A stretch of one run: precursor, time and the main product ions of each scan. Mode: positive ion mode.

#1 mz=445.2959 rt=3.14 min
• [72.080,14]
• [86.097,4]
• [187.145,3]
• [197.127,12]
• [201.122,3]
• [215.139,14]
• [231.170,87]
• [296.196,53]
• [297.198,2]
• [314.206,17]
• [332.219,4]
• [399.297,2]
• [427.289,12]
• [445.301,100]

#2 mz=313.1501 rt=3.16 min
• [120.081,100]
• [166.086,14]

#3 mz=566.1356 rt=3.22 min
• [44.049,4]
• [112.040,2]
• [130.049,40]
• [173.091,3]
• [177.033,18]
• [179.047,9]
• [231.045,2]
• [291.033,100]
• [292.038,3]
• [334.074,26]
• [437.101,21]
• [491.113,9]

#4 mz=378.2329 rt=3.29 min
• [86.096,19]
• [120.081,3]
• [166.085,5]
• [185.165,63]
• [213.159,100]
• [233.166,5]
• [261.159,5]
• [265.155,8]
• [338.047,3]
• [343.035,2]

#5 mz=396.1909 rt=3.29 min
• [104.052,4]
• [120.082,3]
• [158.100,7]
• [162.112,26]
• [166.086,8]
• [203.121,68]
• [207.113,7]
• [231.116,100]
• [235.106,4]
• [237.151,3]
• [265.153,9]
• [312.745,3]
• [314.005,5]
• [338.051,6]
• [378.201,17]
• [379.207,2]

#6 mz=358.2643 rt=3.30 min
• [86.096,31]
• [132.102,2]
• [158.091,3]
• [160.133,2]
• [199.180,58]
• [227.175,100]
• [245.186,19]
• [257.186,2]

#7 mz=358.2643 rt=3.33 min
• [86.097,27]
• [199.108,2]
• [199.181,97]
• [227.175,100]
• [245.184,13]
• [317.095,2]
• [358.269,19]

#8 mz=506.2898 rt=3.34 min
• [72.080,4]
• [86.096,12]
• [225.119,3]
• [228.131,3]
• [242.150,100]
• [265.152,6]
• [276.133,3]
• [324.180,3]
• [341.217,43]
• [342.221,3]
• [393.215,2]
• [432.145,3]
• [489.267,2]
• [499.927,3]

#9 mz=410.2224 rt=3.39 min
• [70.063,3]
• [72.082,5]
• [74.058,3]
• [87.055,3]
• [114.091,2]
• [120.081,3]
• [136.076,48]
• [159.113,99]
• [160.117,3]
• [165.054,37]
• [182.081,81]
• [186.221,10]
• [187.108,13]
• [187.224,5]
• [207.102,14]
• [221.129,3]
• [224.128,100]
• [225.129,3]
• [233.165,5]

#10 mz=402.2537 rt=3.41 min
• [73.085,3]
• [86.096,28]
• [101.073,3]
• [176.091,31]
• [190.106,42]
• [199.180,68]
• [200.177,3]
• [208.117,3]
• [213.153,6]
• [227.176,100]
• [253.155,3]
• [289.172,12]
• [303.194,5]
• [312.199,5]
• [342.197,3]
• [343.048,5]
• [402.258,43]

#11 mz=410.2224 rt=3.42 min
• [87.056,2]
• [148.058,2]
• [150.060,2]
• [159.112,12]
• [165.054,4]
• [182.081,8]
• [186.219,5]
• [187.107,13]
• [187.225,4]
• [224.128,100]
• [225.129,3]
• [233.164,4]
• [261.158,7]
• [263.143,2]
• [323.196,2]
• [410.226,7]

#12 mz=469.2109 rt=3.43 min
• [86.096,4]
• [130.049,11]
• [147.076,100]
• [323.148,14]
• [469.210,2]

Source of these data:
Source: Penicillium atrosanguineum
Mass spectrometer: 6545 Q-TOF LC/MS
Preparation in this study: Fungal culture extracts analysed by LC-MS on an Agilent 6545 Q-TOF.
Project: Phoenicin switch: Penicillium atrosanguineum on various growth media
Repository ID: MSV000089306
